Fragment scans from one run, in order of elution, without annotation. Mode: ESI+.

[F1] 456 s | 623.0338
strong (>30%): 623.035 558.016 540.009 477.987
medium (5-30%): 541.003 539.891 478.992 475.992 457.963 455.991 415.971 413.973 393.970 354.947 351.964 333.958 331.956 329.955 290.930 289.941 287.949 204.972 125.989
weak (<5%): 602.040 559.031 542.009 476.999 395.961 391.972 353.944 352.942 349.965 309.957 292.923 269.935 245.931

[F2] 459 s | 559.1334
strong (>30%): 559.128
medium (5-30%): 224.044 184.081 184.063 134.995
weak (<5%): 226.951

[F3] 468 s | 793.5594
strong (>30%): 184.072
medium (5-30%): 783.578 782.575 782.544 745.492 653.550 652.532 652.486 651.528 621.483 185.078
weak (<5%): 745.422 146.982

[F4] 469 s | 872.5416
strong (>30%): 805.562 804.551 745.472 622.488 621.487 146.980
medium (5-30%): 807.562 806.565 806.519 805.468 804.386 748.495 747.476 747.431 746.472 746.384 623.499 621.377 599.495 526.310 489.233 313.271 297.081 226.950 203.173 184.074 133.097
weak (<5%): 807.514 804.272 478.323 447.319 313.242 280.953 270.986

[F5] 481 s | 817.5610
strong (>30%): 184.071
medium (5-30%): 815.547 815.520 815.447 814.537 805.566 805.499 804.556 804.490 772.487 771.489 771.404 746.456 745.486 745.437 678.548 677.536 674.522 673.517 622.497 621.513 621.457 165.014 164.009 146.982 120.961
weak (<5%): 817.570 647.500 646.498 645.496

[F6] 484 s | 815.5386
strong (>30%): 673.514 184.072
medium (5-30%): 804.549 772.493 771.485 675.536 674.522 674.478 673.428 652.541 651.523 622.504 621.483 487.219 185.076 164.008 147.982 146.979 120.967
weak (<5%): 812.516 675.474 647.491 145.997

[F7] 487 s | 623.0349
strong (>30%): 623.034 540.005 477.989
medium (5-30%): 558.022 557.944 541.017 539.878 478.978 475.991 455.985 416.957 415.981 413.972 411.988 395.967 394.980 393.971 353.955 352.944 351.945 333.954 331.928 292.922 291.936 290.929 289.940 287.941 245.943 125.987
weak (<5%): 559.022 495.973 479.006 411.945 373.961 349.966 269.936

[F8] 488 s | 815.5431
strong (>30%): 184.073 164.009
medium (5-30%): 805.561 804.552 772.495 771.494 771.445 674.530 673.517 651.533 648.506 621.479 186.078 185.080 146.983 120.965
weak (<5%): 745.455 675.531 647.504

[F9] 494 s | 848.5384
strong (>30%): 781.560 780.553 721.479 597.495 146.982
medium (5-30%): 783.547 782.552 781.506 781.447 781.330 722.477 722.411 722.353 667.582 607.562 598.496 598.439 597.378 576.497 575.509 574.746 490.331 313.262 200.943 184.070 164.990 147.984 130.079 95.090

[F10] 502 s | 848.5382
strong (>30%): 781.559 780.560 721.475 597.487 146.979
medium (5-30%): 812.512 812.421 782.540 781.459 780.370 780.290 722.530 722.467 722.415 721.381 721.341 721.238 599.507 598.483 576.510 575.506 566.393 524.161 465.228 437.213 305.981 303.981 200.949 184.076 164.995

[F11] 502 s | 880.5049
strong (>30%): 813.519 812.514
medium (5-30%): 814.534 814.354 812.327 762.500 695.520 694.509 349.191 305.977 185.989 184.073 167.971
weak (<5%): 695.565 598.466 485.198 327.003 251.074 174.946

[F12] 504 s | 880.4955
strong (>30%): 813.525 812.519
medium (5-30%): 815.541 814.522 814.448 813.410 812.352 812.263 762.494 445.879 349.216 306.986 305.980 305.937 185.992 146.982
weak (<5%): 780.567 755.500 723.454 198.152 103.995

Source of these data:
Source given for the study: animalia
Instrument: maXis
Preparation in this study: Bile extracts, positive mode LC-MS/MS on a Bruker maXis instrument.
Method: positive mode LC-MS/MS, maXis
Material: bile
Dataset: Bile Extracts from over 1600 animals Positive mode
